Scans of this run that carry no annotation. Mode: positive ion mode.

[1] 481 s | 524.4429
mass	I %
133.0859	7.7
177.1113	8.0
221.1375	2.4
283.1745	13.9
284.1767	2.4
313.3087	6.4
357.3341	3.3
507.4247	100.0
508.4274	23.6
509.4301	3.8

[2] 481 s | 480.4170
mass	I %
133.0857	12.5
177.1114	5.2
239.1483	18.2
240.1518	2.1
313.3075	5.4
357.3335	2.5
463.3989	100.0
464.4016	26.0
465.4037	5.5
480.4229	4.6

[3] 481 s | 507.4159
mass	I %
95.0860	5.5
109.0642	5.1
111.0791	7.9
117.0910	14.3
125.0945	5.1
133.0865	22.0
134.0920	5.1
135.1046	5.9
149.1025	5.7
169.1939	9.7
177.1112	20.7
193.1213	9.9
195.1236	7.7
217.1559	5.5
221.1384	5.3
226.2554	5.1
265.1700	5.3
269.2828	13.0
283.1727	34.5
284.1757	11.2
313.3129	11.2
342.6987	5.5
357.3324	14.5
373.2091	5.7
407.3611	7.7
427.3388	100.0
428.3425	22.9
429.3404	5.1
460.3086	5.5
463.3895	9.0
464.4049	8.6
467.7907	5.1
491.4051	7.3
504.3494	10.3
505.3488	5.7
507.4235	44.8

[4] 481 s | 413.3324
mass	I %
105.0680	23.5
106.0682	17.0
109.1038	15.7
111.1127	15.0
121.1003	13.7
125.0634	23.5
127.1441	15.7
129.0704	16.3
133.0970	15.7
135.1139	14.4
143.0691	16.3
145.1009	16.3
155.0923	19.6
163.1445	38.6
164.1478	18.3
165.1671	16.3
177.1668	38.6
180.1858	15.7
189.1632	22.9
191.1591	17.0
253.2489	37.3
254.2434	15.0
260.2061	17.0
275.2717	100.0
276.2739	28.8
285.0197	16.3
312.7082	14.4
315.2906	16.3
321.3099	14.4
359.0918	15.0
370.3800	16.3
379.3217	14.4
385.3421	34.6
396.4158	19.0
397.3349	15.7
411.3557	37.9

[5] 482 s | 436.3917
mass	I %
133.0857	11.9
177.1116	6.7
195.1222	30.8
313.3081	4.2
419.3726	100.0
420.3749	26.2
421.3776	3.0

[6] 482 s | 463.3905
mass	I %
116.0579	6.3
119.0877	6.9
123.0769	6.9
127.1486	12.3
131.0740	7.2
133.0849	75.4
134.0903	14.4
139.1508	8.4
141.1612	6.3
155.1765	12.6
163.0785	15.3
169.1909	15.3
177.1103	33.3
178.1075	6.6
178.1553	6.3
179.1784	6.3
191.1810	7.2
221.1143	7.8
221.1365	17.4
222.1503	6.6
223.0283	8.1
225.2578	11.4
239.1487	100.0
240.1492	18.6
269.2846	10.5
280.2368	6.6
313.3060	24.3
316.2763	7.2
324.1816	6.9
357.3326	12.3
383.3084	6.9
397.1765	6.9
409.3493	8.4
419.3681	23.1
420.3776	22.2
445.3623	6.6

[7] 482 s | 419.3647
mass	I %
105.0693	3.3
107.0666	3.2
111.1159	6.5
113.1325	10.4
125.1323	5.4
127.1471	5.1
133.0849	76.4
134.0887	10.9
141.1631	8.4
142.1700	3.8
151.0962	13.9
155.0131	3.0
155.1787	9.4
159.1243	3.4
167.0350	3.6
168.9393	3.0
169.1988	3.2
177.1103	36.3
178.1106	3.2
194.8770	3.0
195.1218	100.0
196.1253	17.8
197.1283	9.0
199.0820	3.7
225.2557	8.7
269.2831	4.9
274.2253	3.0
313.3057	6.7
314.3141	3.4
357.3328	6.3
361.2501	3.2
375.3488	4.5
390.2570	3.2
401.3477	5.1
405.3580	3.2
419.3706	99.9

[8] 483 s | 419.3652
mass	I %
89.0641	2.7
97.1012	5.0
107.0689	14.3
109.1058	3.1
111.1151	2.9
113.1334	4.2
125.1301	4.9
127.1470	4.8
133.0858	55.9
134.0888	9.4
136.1071	2.7
141.1594	5.1
151.0962	8.2
154.0739	2.8
155.1755	4.3
156.1887	2.7
169.1954	5.3
171.1352	2.8
172.1250	3.4
177.1113	18.0
179.0933	2.9
185.1488	3.1
195.1221	100.0
196.1227	7.4
197.1299	3.7
211.2348	2.9
225.2551	4.4
226.2626	3.2
293.1903	2.9
295.2399	3.1
313.3064	12.0
314.3091	3.2
331.3119	3.6
375.3319	3.6
378.3661	2.9
405.3685	2.8

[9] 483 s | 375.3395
mass	I %
107.0678	6.2
111.1148	5.0
113.1320	4.2
113.9854	3.2
120.0411	3.0
125.1322	6.1
133.0852	43.0
134.0904	4.5
141.1651	4.2
145.0663	3.3
147.1136	2.9
151.0961	100.0
152.0998	8.8
153.1046	3.8
155.1753	3.3
156.1874	4.2
159.0015	3.3
169.1979	2.9
170.1950	3.2
173.1385	3.8
184.2086	3.8
189.1715	2.9
199.0013	4.2
205.1647	3.0
207.1715	3.5
225.2566	5.2
226.2625	4.7
260.0843	3.5
296.1493	2.9
313.3173	3.0
333.8354	3.0
337.0999	2.6
360.2345	3.0
373.1986	2.7
375.3437	10.8

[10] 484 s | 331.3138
mass	I %
105.0320	19.9
107.0690	34.4
108.0731	11.0
113.1327	4.5
122.9932	4.5
127.1442	4.3
131.0817	4.3
149.0580	100.0
150.0659	12.3
156.0943	5.6
169.1990	5.0
203.9988	6.3
221.1144	5.0
225.2459	5.0
232.0066	4.3
235.1332	5.0
245.0430	4.8
258.2503	4.5
291.2599	4.8
292.2277	4.8

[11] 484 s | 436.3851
mass	I %
107.0842	3.8
133.0859	14.2
134.0898	4.0
141.0948	4.0
146.0665	4.6
151.0978	3.5
153.0515	3.5
158.0978	3.6
177.1098	16.6
194.9937	3.5
195.1221	48.2
196.1283	3.6
201.1634	3.5
203.1364	4.0
215.1829	3.8
217.1938	3.6
239.1473	3.5
255.1414	3.8
259.1617	3.6
269.2783	3.5
273.1236	4.2
313.3073	7.8
314.3118	5.5
335.3029	3.5
357.3347	3.6
375.3481	2.7
401.3331	6.0
413.7578	4.2
417.3081	4.0
419.3723	100.0
420.3749	26.6
421.3743	8.8
422.4044	4.4
433.3518	3.5
436.3883	3.3

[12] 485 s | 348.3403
mass	I %
89.0622	4.8
98.9752	3.6
105.0714	5.0
106.9444	4.8
107.0694	100.0
108.0741	18.1
111.1133	8.0
113.1274	4.2
115.0705	3.8
123.0439	5.7
123.1101	3.6
125.1358	4.8
127.1464	11.4
130.9998	3.8
141.1632	4.4
155.1783	7.0
156.1887	4.6
161.1295	4.4
176.9738	4.2
183.2082	4.0
225.2590	8.8
226.2615	4.0
270.2932	4.0
305.0875	3.6
306.0954	5.0
314.6979	4.0
320.0782	4.6
320.2916	3.6
331.3201	77.1
332.3248	24.0
333.3271	5.0
346.1969	5.0

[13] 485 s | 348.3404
mass	I %
89.0595	6.8
105.0183	3.7
107.0699	100.0
108.0746	4.3
111.1127	3.7
113.1316	3.3
123.0792	4.2
127.1458	7.7
133.0901	4.0
139.1649	4.2
141.1600	3.8
151.0936	3.5
164.0117	3.8
167.1378	3.7
169.1924	4.2
201.1718	4.0
225.2566	3.7
226.2624	4.3
253.2522	3.3
269.2802	2.3
282.0337	4.0
315.1953	3.8
325.1884	3.7
331.3207	65.3
332.3208	22.5
333.3224	5.7
334.2169	3.3

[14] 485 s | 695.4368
mass	I %
112.0851	7.0
121.0999	7.7
170.1146	8.6
183.1065	7.7
195.1463	9.3
200.0285	8.9
209.1507	7.0
223.1415	8.6
265.2527	7.3
277.0774	7.7
283.1935	7.7
288.1837	7.0
333.2072	7.7
340.2923	7.0
345.1581	7.0
353.3009	23.0
362.7557	7.3
365.1360	100.0
366.1397	24.6
367.1359	10.2
379.2463	10.2
381.1136	7.3
384.2086	7.3
401.2383	9.6
407.2376	8.9
414.2473	11.2
429.3794	8.3
459.3231	12.1
543.2385	8.3
656.5072	7.3
663.4811	9.9
678.5049	8.6
692.4506	9.6
693.4883	9.9
693.5403	11.8
695.4462	15.6

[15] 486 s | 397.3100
mass	I %
95.0860	32.0
121.0988	20.0
128.0627	33.3
131.0794	28.0
133.0970	30.7
137.1343	26.7
159.1193	26.7
162.1354	33.3
168.0825	37.3
170.1094	36.0
184.9675	26.7
187.1425	26.7
209.1249	28.0
215.1624	29.3
224.0420	29.3
252.1776	26.7
279.2061	28.0
280.2069	34.7
282.2240	26.7
293.2175	25.3
299.2262	28.0
302.6856	28.0
313.1866	26.7
350.2072	32.0
353.2941	33.3
367.1920	28.0
394.3698	21.3
395.3707	100.0

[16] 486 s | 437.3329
mass	I %
121.0641	53.3
123.1166	88.9
124.1202	57.8
133.1024	95.5
135.0815	51.1
137.1308	55.6
145.1031	82.2
156.1091	51.1
161.0966	57.8
161.1297	77.8
169.1073	57.8
170.1093	60.0
173.1298	100.0
175.1113	84.4
184.0871	73.3
186.0940	55.6
187.1097	55.6
187.1481	57.8
196.1217	91.1
206.1225	51.1
209.1289	86.7
211.1047	51.1
211.9548	51.1
213.1232	75.5
215.1361	73.3
223.1150	53.3
229.2077	55.6
231.1381	82.2
261.1683	55.6
271.2080	55.6
276.1877	62.2
296.2107	55.6
389.3061	53.3
419.3708	86.7
420.3710	82.2
435.3422	80.0

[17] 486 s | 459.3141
mass	I %
105.0346	25.3
109.0639	28.6
131.0680	27.5
134.1058	25.3
147.0798	25.3
147.1163	29.7
155.1071	30.7
159.1193	23.1
191.1096	33.0
203.1420	29.7
221.2237	26.4
223.1589	26.4
226.1687	28.6
229.1897	23.1
237.1893	30.7
245.1487	28.6
251.1335	28.6
253.2616	25.3
257.1842	24.2
297.2793	28.6
307.2441	26.4
313.2589	23.1
343.2989	27.5
357.2443	23.1
395.3282	23.1
410.3555	24.2
415.3579	35.2
420.2047	24.2
423.3491	38.4
427.3595	100.0
429.2826	28.6
443.3545	35.2
445.3669	37.4
456.3416	25.3
456.3756	24.2
457.3243	29.7

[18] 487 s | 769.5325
mass	I %
107.0512	21.9
117.0882	18.8
133.0845	26.6
134.0909	25.8
166.0831	18.8
175.0929	18.8
177.1134	59.4
188.1010	18.0
197.0897	20.3
205.1674	21.9
207.1400	19.5
221.1390	21.1
228.1344	19.5
303.2229	20.3
309.0555	18.0
310.2363	19.5
335.0969	18.0
337.1019	49.2
347.2518	20.3
354.2369	19.5
362.1046	18.8
377.2141	19.5
421.2309	25.0
437.3428	39.9
451.3434	22.7
459.3225	100.0
461.3200	20.3
621.4313	18.8
750.4828	25.8
755.5731	31.2
761.0206	18.8
765.9538	21.1
766.5173	31.2
767.4291	21.1
767.5209	33.6
767.5572	46.9

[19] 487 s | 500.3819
mass	I %
93.0727	9.0
95.0821	9.0
101.0603	7.9
105.0323	7.9
105.0699	15.1
111.0812	14.0
122.1040	10.4
126.1016	7.9
135.0771	9.0
139.0781	9.3
144.1123	7.9
149.1000	16.8
151.0705	9.7
153.0908	9.0
167.1048	15.8
173.0992	8.2
179.1119	9.0
191.1056	14.0
209.1154	63.4
210.1241	13.3
215.1274	8.2
221.1380	8.2
227.1257	27.2
239.2340	12.5
341.3015	9.0
405.3506	11.1
455.7684	9.0
459.3205	100.0
460.3241	26.2
465.3570	21.5
466.3491	21.1
468.7368	8.6
479.3728	10.4
483.3677	26.2
484.3731	41.2
500.3875	16.8

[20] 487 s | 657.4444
mass	I %
111.0796	10.7
125.0931	7.2
125.1345	5.9
139.0741	6.1
157.0843	12.0
171.1000	8.8
175.0927	6.6
193.1129	5.3
213.1112	51.5
214.1151	8.5
227.1264	68.4
269.1711	11.6
333.2998	7.0
383.2046	92.8
384.2090	20.8
385.2086	7.0
401.2147	100.0
402.2188	34.6
403.2227	9.9
467.3699	7.5
469.3481	40.4
470.3475	11.4
471.3599	5.3
483.3649	33.8
484.3682	10.3
485.3759	5.3
502.4269	5.5
507.3958	14.3
603.4542	5.9
607.4861	6.1
638.4486	7.0
639.4438	67.5
640.4505	36.9
641.4469	8.5
642.4695	5.5
655.5188	6.6

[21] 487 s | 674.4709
mass	I %
93.0701	9.1
111.0797	16.6
125.0950	12.4
139.0754	9.1
140.0787	7.1
181.1218	7.1
213.1109	53.1
227.1266	38.7
228.1327	8.5
245.1385	5.7
275.1445	7.1
313.2718	8.1
337.1001	6.5
365.1316	7.1
383.2058	100.0
384.2072	20.5
385.2115	6.7
399.1931	8.9
400.2080	8.1
401.2170	78.7
402.2158	24.5
403.2206	5.7
467.3331	5.7
469.3490	22.5
470.3593	15.4
483.3653	38.9
484.3732	14.4
485.3652	7.7
513.3729	6.5
639.4451	65.5
640.4519	30.8
655.4594	6.1
659.4633	7.5
671.4536	6.7
671.4875	7.5
672.4797	11.6

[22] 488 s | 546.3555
mass	I %
121.0998	5.5
123.0747	5.0
133.0820	10.7
134.0956	5.7
137.1295	5.5
143.0854	5.5
149.0611	5.5
173.1462	5.0
175.1566	5.7
176.1150	5.0
177.0529	5.0
221.1113	8.3
221.1364	5.2
239.1495	19.7
251.1933	8.1
257.1362	5.5
273.1426	5.5
299.2931	6.2
300.2930	5.0
309.2762	5.2
343.2287	5.2
377.2064	5.5
410.3512	5.0
449.3818	100.0
450.3861	32.9
451.3936	6.2
466.4080	60.2
467.3468	12.1
467.4178	17.3
468.3539	6.6
471.3663	12.3
525.4437	5.0
527.9989	8.3
536.9910	5.5
543.4227	10.9
544.3832	10.7

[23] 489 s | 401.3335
mass	I %
105.0682	24.6
107.0828	30.8
108.0864	11.8
109.1020	14.4
116.0589	13.3
119.0823	22.6
131.0838	16.4
135.0815	20.0
145.0978	12.3
147.0774	13.3
149.1326	13.3
153.0736	15.9
159.1166	19.0
169.0944	12.3
173.0952	19.5
175.1122	11.3
176.1151	20.0
195.1241	16.4
197.0478	14.4
213.1646	15.4
214.9874	14.9
215.1404	13.3
225.1660	11.3
243.0985	12.3
271.2047	20.0
273.2517	19.0
291.2649	100.0
292.1834	12.8
292.2691	42.1
303.2686	11.3
325.2779	11.3
365.3242	17.9
383.3279	30.3
384.3332	27.7
390.7678	13.3
399.3094	22.6

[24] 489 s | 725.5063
mass	I %
98.1029	17.9
117.0918	23.1
118.0929	18.7
124.0793	20.1
133.0867	100.0
144.0775	20.1
151.0729	17.9
155.0997	35.1
177.1103	51.5
203.1873	19.4
209.1146	17.9
211.1018	20.9
223.1590	20.1
227.1295	26.1
265.1693	19.4
267.1210	28.4
289.1396	29.1
291.2394	21.6
300.2036	17.9
311.3035	19.4
312.3034	23.9
325.2098	21.6
365.1382	20.1
441.2510	17.9
443.2831	19.4
693.4638	17.9
710.4332	17.9
717.0042	23.9
722.4200	18.7
723.4062	21.6
723.4811	26.9

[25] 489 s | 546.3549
mass	I %
113.1315	4.6
124.9878	5.0
136.1140	4.8
165.0470	4.8
179.1795	7.7
199.1391	5.2
200.1410	5.2
206.2111	5.2
209.1284	4.8
223.1708	5.4
227.1295	4.8
235.1239	5.2
239.1484	18.1
253.1482	6.6
261.1852	5.2
273.0578	5.6
281.0695	5.0
309.2478	5.4
309.2773	10.2
349.7051	5.6
389.3150	7.5
407.3365	8.9
449.2891	5.2
449.3824	100.0
450.3834	26.8
451.3849	6.4
457.2765	5.2
466.4115	34.9
467.3578	8.9
467.4148	20.1
468.3562	11.2
484.3758	6.4
509.3821	7.9
511.3777	5.0
543.4071	9.8
544.4005	6.6

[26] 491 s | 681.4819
mass	I %
102.0679	20.7
124.0807	16.7
125.0967	13.8
131.0686	8.9
133.0855	43.8
159.0992	10.4
171.1013	12.4
177.1121	14.1
189.1132	10.1
213.1106	16.4
221.1368	15.8
227.1265	21.3
267.1599	10.4
313.2733	9.8
325.2670	10.4
337.1031	61.1
338.1080	10.9
365.1334	100.0
366.1387	33.7
367.1372	13.0
401.2119	16.7
405.1764	10.4
415.2334	22.8
421.2429	8.9
495.3698	12.1
510.3830	9.8
633.4279	11.5
664.4470	11.2
665.4673	21.3
666.4659	20.7
672.9827	10.4
673.4658	19.6
673.4744	17.9
673.9780	10.7
678.4592	9.5
679.4526	18.7

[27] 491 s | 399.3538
mass	I %
97.0992	9.4
105.0692	17.3
112.1124	8.3
113.0575	10.4
120.0889	8.6
135.1161	9.4
137.1332	8.6
145.0997	14.4
147.1151	15.5
153.1276	9.0
157.0995	17.3
159.1178	21.9
161.1327	17.6
173.1293	18.7
175.1448	9.0
177.1267	15.8
179.1436	8.6
187.1451	12.2
191.1434	16.6
215.1852	9.0
219.2034	20.9
227.1875	17.6
231.1713	11.5
233.2238	14.4
248.2432	8.6
255.2014	9.0
256.2094	12.6
273.2501	9.7
322.3084	8.6
339.2977	13.7
340.3111	10.8
381.3507	100.0
382.3522	35.3
383.3536	11.5
397.3137	16.6
397.3383	14.4

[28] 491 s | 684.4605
mass	I %
117.0901	4.6
133.0851	18.5
141.1632	4.6
153.1030	3.0
175.0966	4.0
177.1077	6.0
227.1269	9.2
338.1024	4.4
367.3137	3.2
377.2175	3.3
383.2024	5.2
397.2233	4.8
399.2314	3.3
415.2302	8.7
495.3645	5.9
509.3851	3.6
539.4404	3.0
603.4510	5.0
647.4589	3.1
653.4553	3.0
665.4603	5.6
672.9745	10.5
673.4860	8.1
673.9845	3.9
681.4938	100.0
681.9952	58.6
682.4963	49.8
682.5908	3.1

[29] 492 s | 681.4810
mass	I %
95.0879	5.1
97.0306	4.3
121.0648	4.5
133.0873	10.4
165.0878	4.7
191.1041	5.9
199.1203	4.9
201.0956	5.1
207.0970	4.9
249.0628	5.1
255.1855	5.3
266.2573	4.5
268.1162	5.3
283.1699	12.1
305.1984	4.7
315.2234	4.5
337.1048	36.5
338.1070	7.8
345.2023	4.5
365.1346	100.0
366.1376	18.9
369.2177	5.3
397.2262	4.7
457.3572	6.6
489.2566	4.5
505.3503	5.7
603.4359	10.7
637.3621	4.3
657.3735	9.2
673.4924	4.5
674.4819	8.4
678.4621	9.6
678.9506	5.9
679.3502	4.5
679.4578	12.3
679.5203	7.0

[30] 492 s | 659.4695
mass	I %
102.0647	33.6
117.0876	37.8
133.0848	98.6
141.0900	28.7
175.0929	28.7
177.1096	30.1
229.1404	41.2
263.1746	22.4
277.2173	28.0
309.1953	24.5
309.2774	28.0
313.2790	51.0
377.2149	22.4
421.2391	32.9
457.3961	24.5
467.3740	53.9
468.3811	22.4
486.3867	24.5
507.4002	51.0
605.4742	23.8
608.3666	22.4
610.4348	23.1
643.4843	27.3
650.9656	83.2
651.4692	100.0
651.9682	44.8
653.4327	38.5
657.4640	79.0

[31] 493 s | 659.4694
mass	I %
124.0786	36.9
133.0852	100.0
171.1027	23.5
177.1107	48.7
227.1277	23.5
229.1397	21.9
242.1478	15.5
245.1363	18.7
313.2747	20.3
314.2771	24.1
371.2418	19.3
375.2283	17.1
377.2090	24.6
387.1983	21.4
451.3554	18.7
467.3675	60.4
469.3599	16.6
497.3686	16.0
499.3583	17.1
531.3486	15.5
541.4194	16.6
607.4964	16.0
625.4502	16.0
639.4523	17.1
641.4839	17.1
643.4588	17.6
650.9687	72.2
651.4669	23.0
652.4709	19.8
656.3288	21.9
656.5114	19.8
657.4760	38.5

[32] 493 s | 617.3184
mass	I %
99.0452	12.7
131.0707	13.6
137.0597	12.2
142.9388	35.3
169.2004	11.3
177.1218	11.3
178.1314	12.7
195.0640	19.0
216.1288	11.8
222.0748	14.0
237.0687	19.9
239.0843	17.2
243.1155	15.8
265.1000	14.9
265.1781	11.3
281.2449	17.2
283.1148	22.2
287.1383	17.7
315.6720	11.3
317.2376	14.9
361.2646	13.6
405.2984	16.7
426.3495	14.0
449.3237	11.8
497.3786	100.0
498.3833	29.0
513.3726	15.8
529.2760	13.6
537.3739	21.7
538.3669	11.8
538.4609	27.6
563.8991	11.8
565.4295	12.7
573.4239	11.8
579.5005	14.0
615.4446	32.6

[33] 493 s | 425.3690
mass	I %
107.0870	30.7
109.0984	26.7
119.0869	52.0
121.0994	38.7
133.0983	28.7
135.1194	30.7
137.1344	49.3
149.1316	56.7
159.1140	35.3
163.1484	24.7
165.1620	32.0
177.1644	26.0
189.1627	63.3
191.1781	50.7
199.1465	24.7
203.1769	48.0
205.1589	25.3
205.1933	100.0
206.2021	27.3
207.1738	30.0
213.1606	24.7
217.1962	65.3
245.2252	46.7
269.2210	28.7
271.2391	60.7
283.2402	23.3
285.2581	40.7
297.2610	23.3
311.2719	31.3
351.3056	26.7
359.2038	47.3
377.2232	29.3
395.2334	24.7
397.2263	29.3
407.3649	89.4
408.3727	58.7

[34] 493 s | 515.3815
mass	I %
103.0735	45.2
123.0416	47.6
123.0814	54.8
133.1016	50.0
139.1133	50.0
170.1120	47.6
181.0916	45.2
193.1103	59.5
195.0935	47.6
213.1461	45.2
215.1212	54.8
222.1236	45.2
224.0181	57.2
227.1236	100.0
237.1924	52.4
240.0978	57.2
261.1916	45.2
265.1522	52.4
279.2359	57.2
296.1663	45.2
311.2947	47.6
321.1657	50.0
323.0800	45.2
328.0664	45.2
337.3317	52.4
339.2839	78.6
340.2938	52.4
371.3104	47.6
375.2245	61.9
384.3255	47.6
393.2517	50.0
439.3778	52.4
477.3335	47.6
496.4199	47.6
513.2830	47.6
513.3577	78.6

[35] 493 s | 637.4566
mass	I %
102.0666	4.1
117.0923	3.0
133.0846	11.9
144.0758	4.0
175.0956	2.4
177.1117	4.5
191.1152	2.1
325.1976	2.8
331.1851	2.3
333.1868	2.6
369.2674	2.3
377.2172	5.2
513.3714	2.5
515.3936	7.4
516.3940	2.8
537.4389	2.3
554.4633	10.2
555.4656	12.8
556.4516	3.0
559.4173	100.0
560.4177	25.2
617.4199	2.3
628.9565	8.3
629.4568	9.5
629.9579	3.2
633.3147	2.6
634.3120	2.5
634.4422	4.6
635.3002	3.2
635.4430	9.1

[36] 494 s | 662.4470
mass	I %
131.0680	6.2
133.0847	10.5
155.1790	5.7
203.1797	6.2
215.1624	6.5
227.1985	7.2
229.1505	14.6
247.1388	6.0
307.2268	6.0
313.2760	10.8
337.1108	8.9
377.2185	8.9
391.1963	6.0
400.3159	6.5
415.3891	6.0
420.2536	6.7
422.3870	7.7
439.3917	6.5
467.3781	9.1
485.3909	8.4
495.3664	6.2
524.8335	6.0
541.4086	10.1
556.5440	6.0
581.3940	6.5
582.5011	7.9
606.4724	7.2
627.9011	6.5
629.4364	9.8
650.9657	11.5
651.4682	9.6
658.4863	10.1
659.4781	100.0
659.9818	69.6
660.1138	6.9
660.4807	34.7

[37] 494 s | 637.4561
mass	I %
117.0911	2.6
124.0814	2.8
133.0855	9.0
134.0886	2.2
155.0993	3.9
177.1103	2.5
199.1241	2.1
221.1379	3.0
341.3448	3.2
515.3887	5.3
537.4309	2.2
538.4785	2.0
554.4614	20.4
555.4662	11.9
556.4618	5.6
559.4167	100.0
560.4205	23.5
628.9508	8.0
629.4543	4.5
629.9590	4.5
632.4288	2.9
635.3073	3.4
635.4479	7.3

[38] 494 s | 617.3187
mass	I %
133.0853	37.6
142.9378	41.4
147.0871	14.2
177.1106	40.6
195.0595	17.2
221.1401	39.3
227.1984	18.0
243.1211	16.3
254.1378	23.9
265.1642	14.6
287.1460	15.9
297.3101	28.0
309.1936	14.2
341.1804	15.5
341.3389	14.6
377.8030	20.5
378.3117	15.5
385.3637	22.2
453.3533	15.1
472.2864	18.4
480.8008	41.8
481.3004	18.8
483.2831	21.3
493.3356	15.5
497.3791	39.3
498.3855	23.4
513.3789	19.2
537.3682	17.6
606.9423	100.0
607.4395	41.0
607.9437	19.2
608.4437	28.9
609.4186	60.3
609.9153	35.2
610.4229	14.6
615.4514	71.5

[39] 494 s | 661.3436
mass	I %
142.9364	13.4
145.1045	6.6
151.0329	6.1
160.9427	4.9
173.1071	4.9
221.0748	6.4
237.0667	5.9
239.0827	17.4
240.0886	4.9
243.1235	7.0
264.1689	5.5
265.1004	11.9
283.1121	6.4
285.2178	4.7
287.1417	8.5
295.2431	5.3
309.1314	5.7
317.2370	6.8
439.3879	11.7
497.3869	8.0
513.3867	5.7
537.3670	10.0
541.4061	100.0
542.4122	23.7
543.4072	4.9
557.3972	8.3
573.3022	8.3
581.3889	16.1
582.4046	4.7
582.4862	6.4
584.4887	6.1
623.4749	6.8
652.4634	5.5
653.4561	9.5
659.3927	5.1
659.4821	13.4

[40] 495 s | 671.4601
mass	I %
95.0869	2.6
97.1004	5.8
107.0853	4.4
109.0995	2.1
125.0950	22.9
126.0988	2.1
135.0789	3.5
143.1055	3.0
153.0894	3.1
171.1010	6.3
189.1123	6.1
193.1239	2.2
227.1269	100.0
228.1304	10.5
229.1287	2.9
237.2106	2.6
245.1374	10.0
313.2745	3.1
339.2841	2.6
397.2209	94.3
398.2228	30.2
399.2272	5.6
415.2311	95.5
416.2335	27.2
417.2375	5.2
469.3445	2.1
483.3665	82.2
484.3691	25.3
485.3757	3.8
559.4210	2.3
653.4617	70.8
654.4647	30.0
655.4631	8.1
668.5308	3.2
668.9849	2.5

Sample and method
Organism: Homo sapiens
Mass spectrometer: maXis
Study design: Skin swabs from two human subjects were collected over a grid of body sites and time points to map molecules across the skin surface. Beauty products, chemical standards, cosmetic ingredients, human cells and microbe extracts were run as references for molecular networking.
Material: skin swab
Project: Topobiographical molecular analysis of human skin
